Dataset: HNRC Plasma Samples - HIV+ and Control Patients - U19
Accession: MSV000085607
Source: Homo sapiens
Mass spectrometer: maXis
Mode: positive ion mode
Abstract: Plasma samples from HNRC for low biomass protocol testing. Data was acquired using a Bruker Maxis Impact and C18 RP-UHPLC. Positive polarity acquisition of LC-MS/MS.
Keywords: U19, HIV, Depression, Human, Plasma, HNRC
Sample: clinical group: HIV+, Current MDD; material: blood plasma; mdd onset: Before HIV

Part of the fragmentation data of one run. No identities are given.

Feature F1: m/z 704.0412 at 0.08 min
582.0109;53
602.0225;99
622.0290;61
643.9359;61
644.0114;999
645.0166;91

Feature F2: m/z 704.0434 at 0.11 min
84.9603;63
602.0244;72
622.0372;77
642.8384;53
644.0094;999
645.0120;195

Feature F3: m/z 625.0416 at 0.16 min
477.9898;43
540.0063;123
558.0173;41
622.0289;999
623.0319;195

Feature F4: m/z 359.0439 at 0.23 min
132.0034;236
146.0181;148
199.9904;386
204.0233;258
255.0331;192
257.0501;130
269.0490;999
270.0523;118
301.0390;421
359.0444;636

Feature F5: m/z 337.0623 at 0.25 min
132.0033;542
138.0524;135
146.0188;339
175.0439;197
178.0075;233
203.0773;281
204.0249;768
233.0509;215
279.0567;623
337.0624;999

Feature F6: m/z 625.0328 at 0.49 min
477.9890;47
540.0062;118
558.0164;39
622.0286;999
623.0313;206

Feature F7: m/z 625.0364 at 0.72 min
477.9906;48
540.0062;123
558.0185;38
622.0287;999
623.0316;205

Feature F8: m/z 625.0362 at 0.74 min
477.9893;41
540.0063;114
558.0165;36
622.0285;999
623.0311;197

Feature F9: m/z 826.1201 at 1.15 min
188.0701;411
189.0751;46
205.0980;160
622.0282;999
623.0337;119
624.0433;50
705.9796;33

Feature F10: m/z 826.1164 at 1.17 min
146.0580;32
188.0707;415
189.0734;54
205.0940;102
622.0281;999
623.0376;214
644.0058;38

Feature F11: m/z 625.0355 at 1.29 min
477.9896;44
540.0067;117
558.0176;41
622.0288;999
623.0326;199

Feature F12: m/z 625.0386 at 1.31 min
477.9896;46
540.0070;120
558.0167;45
622.0294;999
623.0319;193

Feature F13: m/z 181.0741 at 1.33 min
69.0414;64
96.0536;90
97.9685;208
113.9653;163
116.9295;75
123.1109;55
124.0505;999
125.0503;78
176.9763;65
181.0717;370

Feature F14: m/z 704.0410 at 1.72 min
84.0771;62
86.0972;46
602.0236;100
622.0273;62
644.0094;999
645.0131;160

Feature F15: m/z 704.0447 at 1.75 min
515.9499;52
602.0118;96
644.0103;999
645.0159;155
685.9778;51

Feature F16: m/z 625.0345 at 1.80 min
477.9895;45
540.0069;116
558.0169;40
622.0292;999
623.0323;191

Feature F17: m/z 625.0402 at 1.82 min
393.9707;31
477.9902;48
540.0066;125
558.0176;42
622.0290;999
623.0313;186

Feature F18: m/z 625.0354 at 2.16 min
477.9906;46
540.0066;119
558.0167;38
622.0288;999
623.0319;200

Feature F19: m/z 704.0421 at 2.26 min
602.0272;130
622.0305;72
644.0148;999
645.0133;121
685.9819;55

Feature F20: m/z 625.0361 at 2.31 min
477.9906;44
540.0061;115
558.0164;39
622.0287;999
623.0316;182

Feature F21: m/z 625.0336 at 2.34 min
475.9950;30
477.9898;48
540.0065;118
558.0167;40
622.0289;999
623.0318;191

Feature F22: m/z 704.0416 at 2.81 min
84.0788;53
602.0182;104
622.0297;66
644.0076;999
645.0189;197

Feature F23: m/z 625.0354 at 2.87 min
477.9898;47
540.0059;120
558.0173;35
622.0286;999
623.0318;195

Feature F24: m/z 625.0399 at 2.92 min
477.9895;47
540.0065;121
558.0160;39
622.0290;999
623.0314;193

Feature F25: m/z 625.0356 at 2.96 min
477.9900;46
540.0071;115
558.0166;42
622.0287;999
623.0319;198

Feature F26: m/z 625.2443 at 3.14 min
475.9954;30
477.9895;52
540.0073;123
558.0170;41
622.0284;999
623.0314;279

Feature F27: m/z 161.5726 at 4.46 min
91.0526;65
113.1063;114
139.0537;999
140.0536;116
150.0456;108
151.0505;61

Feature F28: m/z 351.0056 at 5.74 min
144.1021;345
145.1044;46
167.0744;62
168.0807;999
169.0852;179

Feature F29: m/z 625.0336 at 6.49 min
393.9723;33
477.9908;51
540.0063;130
558.0173;44
622.0288;999
623.0323;197

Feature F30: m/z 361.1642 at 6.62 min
98.0054;475
117.0697;73
120.0801;49
140.0530;999
141.0557;78
142.0490;41
171.0952;150
197.0745;328
250.1596;181
268.1502;70

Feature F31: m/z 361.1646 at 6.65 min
98.0053;624
117.0688;72
138.0368;131
140.0531;999
141.0564;70
171.0967;208
195.0573;45
197.0748;285
250.1599;184
268.1491;95

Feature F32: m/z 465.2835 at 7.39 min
93.0686;70
131.0841;79
133.1027;63
171.1182;125
185.1307;84
203.1792;149
269.2293;106
287.2412;96
292.2996;125
465.2822;999

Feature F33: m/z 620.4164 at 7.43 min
331.9547;120
393.9724;220
413.9780;139
415.9734;142
455.9916;187
475.9922;220
477.9891;386
540.0073;999
541.0105;120
558.0190;365

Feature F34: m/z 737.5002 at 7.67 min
737.3922;24
737.5037;999

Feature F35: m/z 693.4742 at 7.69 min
622.0270;28
693.4772;999

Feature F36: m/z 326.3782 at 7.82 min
77.0060;43
81.0693;13
95.0144;18
184.2060;17
186.2226;231
187.2254;42
326.3798;999

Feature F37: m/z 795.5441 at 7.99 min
795.3942;29
795.5439;999

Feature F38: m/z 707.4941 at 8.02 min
133.0845;8
707.4913;999

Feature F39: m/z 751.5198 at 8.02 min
437.2038;16
748.4356;16
751.5174;999

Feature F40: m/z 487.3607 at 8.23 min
485.1089;171
485.3259;45
487.3628;999

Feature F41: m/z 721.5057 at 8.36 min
721.5082;999

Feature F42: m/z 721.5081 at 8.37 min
133.0869;17
721.5076;999

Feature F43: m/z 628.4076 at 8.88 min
80.9457;55
201.1179;52
245.0832;54
307.1477;54
331.2166;57
625.0375;133
626.0590;51
626.4135;56
628.4105;999

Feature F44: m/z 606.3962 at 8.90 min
166.1233;99
206.1509;51
262.1449;190
327.2211;67
603.4420;102
604.4479;55
606.3968;999

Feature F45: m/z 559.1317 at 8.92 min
223.0633;70
224.0647;52
225.0600;41
226.0495;31
287.0073;49
299.0605;40
301.0618;43
357.0712;48
358.0693;40
559.1311;999

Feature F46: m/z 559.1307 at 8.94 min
223.0656;42
281.1729;34
286.0117;31
301.0616;41
339.2525;33
355.0684;31
356.0742;34
357.0639;84
358.0703;37
559.1308;999

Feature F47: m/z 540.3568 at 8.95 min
225.0444;170
285.0099;215
286.0129;62
299.0623;126
301.0632;66
355.0696;225
356.0709;107
357.0679;61
391.3544;76
540.3552;999

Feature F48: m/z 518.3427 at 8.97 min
89.0590;96
95.0845;51
97.0995;76
133.0860;77
137.0919;60
194.0943;57
299.0605;82
515.3621;58
515.3936;77
518.3418;999

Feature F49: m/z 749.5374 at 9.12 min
749.4657;32
749.5392;999

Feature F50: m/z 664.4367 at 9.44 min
133.9825;37
237.1063;76
242.8514;31
331.1074;34
377.2217;33
664.4366;999

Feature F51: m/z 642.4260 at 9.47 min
137.0080;108
155.0234;37
166.0892;40
171.0135;33
211.0967;36
391.3050;86
639.3718;37
639.4518;93
642.4231;999

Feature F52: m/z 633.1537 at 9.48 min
223.0647;66
225.0597;68
287.0052;54
299.0643;45
300.0631;46
301.0573;56
355.0720;94
356.0742;96
357.0686;131
633.1495;999

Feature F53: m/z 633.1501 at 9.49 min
223.0645;61
225.0605;45
285.0128;39
299.0617;67
355.0717;82
356.0675;63
357.0690;157
358.0694;50
361.0251;43
633.1491;999

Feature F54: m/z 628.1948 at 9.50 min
223.0643;481
225.0442;225
281.0518;151
285.0103;366
299.0612;423
355.0703;999
356.0715;327
357.0687;149
359.0289;214
371.1028;224

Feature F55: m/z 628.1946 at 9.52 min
223.0637;617
225.0439;418
266.9997;168
285.0107;339
299.0619;524
355.0710;999
356.0707;454
357.0675;172
359.0280;253
371.1013;207

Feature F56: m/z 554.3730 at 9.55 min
89.0590;30
184.8900;27
267.1183;43
356.0659;33
551.3236;27
551.6348;368
552.6370;77
554.3714;999

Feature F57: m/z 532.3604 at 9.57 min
80.9472;38
529.4297;33
532.3596;999

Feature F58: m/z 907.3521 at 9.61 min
119.0858;7
184.8911;9
515.1901;7
886.3651;13
887.3680;22
905.0820;7
907.3513;999

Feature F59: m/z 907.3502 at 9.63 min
515.1958;12
886.3729;12
904.6808;11
907.3511;999

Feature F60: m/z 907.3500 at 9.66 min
133.0863;41
140.0668;46
162.9102;34
342.7729;49
369.8049;35
907.3494;999
